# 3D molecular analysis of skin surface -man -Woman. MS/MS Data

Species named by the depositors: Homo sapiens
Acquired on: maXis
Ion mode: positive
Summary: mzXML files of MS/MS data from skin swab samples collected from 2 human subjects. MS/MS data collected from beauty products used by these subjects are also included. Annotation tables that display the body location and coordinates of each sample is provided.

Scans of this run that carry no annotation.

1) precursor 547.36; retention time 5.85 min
109.10[331]
120.89[339]
129.24[373]
221.17[288]
241.89[449]
269.20[263]
280.19[559]
283.04[195]
354.11[331]
397.26[339]
416.82[373]
427.34[365]
547.25[1000]
547.37[508]

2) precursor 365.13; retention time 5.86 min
136.92[117]
165.06[90]
197.75[140]
300.96[113]
305.11[92]
323.12[301]
324.13[94]
326.87[106]
341.13[301]
341.17[126]
363.19[122]
365.06[92]
365.14[1000]
365.21[108]

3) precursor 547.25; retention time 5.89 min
192.88[251]
197.28[302]
268.20[251]
268.92[226]
280.19[264]
296.92[314]
311.24[271]
327.23[239]
355.23[258]
427.31[258]
467.29[302]
527.00[321]
545.22[245]
547.25[1000]

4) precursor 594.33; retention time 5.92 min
186.22[210]
246.46[258]
252.15[205]
265.95[197]
279.85[205]
284.35[175]
311.13[323]
337.10[1000]
338.10[345]
339.25[175]
466.32[183]
470.22[183]
511.38[227]
591.27[201]

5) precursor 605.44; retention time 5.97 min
86.82[102]
192.31[124]
212.15[84]
254.01[124]
258.18[90]
280.22[1000]
281.23[286]
296.18[80]
317.24[116]
364.69[118]
394.09[90]
424.21[90]
563.34[125]
581.36[82]

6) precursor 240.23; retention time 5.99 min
78.54[116]
84.31[73]
116.64[63]
117.22[104]
117.24[73]
123.51[102]
135.06[86]
149.12[86]
179.70[73]
201.42[92]
207.66[63]
218.50[90]
226.17[67]
240.23[1000]

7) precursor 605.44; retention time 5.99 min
222.18[246]
244.90[296]
247.13[240]
253.18[235]
280.22[1000]
288.18[240]
311.13[262]
313.21[251]
347.23[296]
348.22[279]
351.22[296]
389.20[251]
427.80[229]
562.77[240]

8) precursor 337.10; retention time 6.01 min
111.64[170]
189.12[135]
191.28[131]
195.37[142]
205.08[220]
224.16[167]
240.96[167]
262.97[156]
280.23[298]
299.17[149]
335.18[174]
335.21[149]
337.11[1000]
337.16[138]

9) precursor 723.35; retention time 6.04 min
142.94[72]
199.10[72]
221.14[73]
243.12[67]
265.10[81]
270.97[82]
294.08[67]
297.98[69]
365.14[63]
427.30[72]
530.38[72]
603.40[169]
626.09[97]
723.35[1000]

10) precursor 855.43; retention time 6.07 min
142.94[444]
144.27[344]
237.05[354]
355.15[798]
356.15[414]
459.39[283]
542.27[333]
625.27[313]
723.34[364]
735.43[384]
736.51[495]
745.27[323]
756.51[293]
855.43[1000]

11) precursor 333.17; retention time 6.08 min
82.57[61]
103.89[74]
122.02[79]
130.39[76]
146.33[85]
157.85[65]
174.03[70]
190.00[96]
221.15[81]
245.15[78]
253.21[1000]
254.22[253]
255.22[111]
294.23[78]

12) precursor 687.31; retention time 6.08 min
142.94[152]
181.02[144]
275.19[92]
303.87[123]
336.62[97]
355.15[662]
356.16[202]
358.14[131]
367.27[102]
527.39[110]
561.48[121]
607.35[97]
684.30[173]
687.32[1000]

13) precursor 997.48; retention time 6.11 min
89.00[105]
136.02[94]
142.94[238]
176.91[112]
276.19[99]
355.15[1000]
356.16[401]
357.15[188]
474.77[96]
586.39[99]
682.34[101]
687.31[662]
688.31[352]
689.31[256]

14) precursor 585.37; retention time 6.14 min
83.93[113]
142.94[368]
256.23[361]
355.15[1000]
355.47[83]
356.16[301]
356.17[414]
356.59[113]
357.15[248]
365.12[398]
415.31[293]
484.82[98]
582.32[211]
582.36[286]

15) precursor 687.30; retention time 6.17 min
107.63[95]
125.18[136]
142.94[178]
355.15[582]
356.16[223]
357.14[100]
382.80[125]
401.14[103]
416.36[111]
485.11[100]
584.89[109]
607.35[123]
687.31[1000]
687.53[117]

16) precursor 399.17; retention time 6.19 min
125.49[35]
174.44[37]
198.09[33]
229.89[36]
244.47[37]
259.25[33]
280.12[33]
281.98[36]
297.30[33]
355.16[57]
356.16[58]
357.16[39]
396.93[35]
399.18[1000]

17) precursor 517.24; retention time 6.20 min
185.26[191]
186.91[208]
283.17[225]
287.26[214]
338.84[179]
399.18[277]
413.28[202]
437.30[237]
437.35[324]
460.24[191]
485.05[283]
515.23[214]
517.24[1000]
517.32[220]

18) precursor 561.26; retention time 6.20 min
79.88[370]
134.02[265]
142.93[259]
215.10[296]
241.11[228]
253.20[222]
287.15[235]
349.23[278]
377.21[222]
389.00[247]
404.39[290]
424.16[241]
482.31[241]
561.26[1000]

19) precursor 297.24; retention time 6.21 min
102.85[262]
108.45[385]
116.30[336]
162.82[197]
214.14[180]
255.19[139]
256.65[262]
257.26[492]
259.10[229]
279.54[49]
297.24[1000]
297.35[115]

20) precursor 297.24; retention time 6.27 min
111.12[133]
121.52[112]
134.27[142]
135.12[115]
191.14[139]
220.21[100]
239.24[124]
249.18[73]
265.98[158]
280.19[109]
295.25[88]
297.24[1000]

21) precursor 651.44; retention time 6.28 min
118.83[101]
141.14[91]
145.36[99]
160.56[91]
201.77[116]
269.93[124]
296.12[104]
297.04[109]
297.24[1000]
298.24[342]
299.25[119]
399.17[96]
570.44[111]
649.30[99]

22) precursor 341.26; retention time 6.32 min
105.03[103]
143.94[139]
149.09[94]
163.07[260]
242.65[145]
255.59[94]
297.72[103]
338.26[142]
339.11[103]
339.16[322]
340.94[115]
341.27[1000]
341.39[177]
341.43[100]

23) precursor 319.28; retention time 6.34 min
108.64[206]
120.16[243]
125.14[161]
127.15[197]
133.08[881]
134.09[138]
144.07[188]
151.10[1000]
169.13[211]
213.22[174]
214.21[142]
257.24[156]
319.28[193]
319.31[280]

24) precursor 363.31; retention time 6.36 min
113.14[201]
133.09[393]
133.11[210]
169.19[196]
177.11[311]
180.11[201]
195.12[1000]
196.12[288]
213.22[306]
257.25[292]
272.12[187]
275.25[301]
319.28[338]
363.31[959]

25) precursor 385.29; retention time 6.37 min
97.11[96]
128.88[152]
182.64[156]
267.24[110]
274.97[124]
285.28[174]
319.62[117]
322.58[149]
333.15[167]
333.19[142]
342.15[121]
362.27[135]
384.94[117]
385.29[1000]

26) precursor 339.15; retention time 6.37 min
112.04[57]
116.46[51]
131.22[68]
142.94[285]
148.90[55]
189.77[65]
214.23[51]
259.96[49]
269.15[63]
291.75[49]
326.17[72]
337.10[75]
339.06[72]
339.16[1000]

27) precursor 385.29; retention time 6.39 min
118.98[121]
277.13[290]
323.06[266]
336.11[105]
342.19[306]
343.16[226]
351.17[65]
383.29[298]
385.29[1000]
385.37[145]
385.50[89]

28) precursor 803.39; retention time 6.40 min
107.71[105]
195.06[138]
199.20[126]
215.06[117]
221.10[117]
367.29[168]
385.29[187]
386.35[112]
400.51[161]
407.27[199]
487.23[1000]
488.23[269]
488.29[126]
803.40[559]

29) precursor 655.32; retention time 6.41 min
134.08[96]
142.93[110]
142.95[150]
315.84[141]
338.11[96]
339.16[234]
340.14[99]
340.17[206]
341.16[102]
444.23[107]
617.40[124]
618.38[119]
625.93[138]
655.32[1000]

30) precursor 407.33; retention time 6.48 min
77.22[228]
89.08[248]
133.08[403]
134.76[170]
167.68[180]
197.94[175]
239.15[1000]
240.16[199]
339.16[369]
340.17[291]
365.34[252]
365.95[243]
407.13[228]
407.33[626]
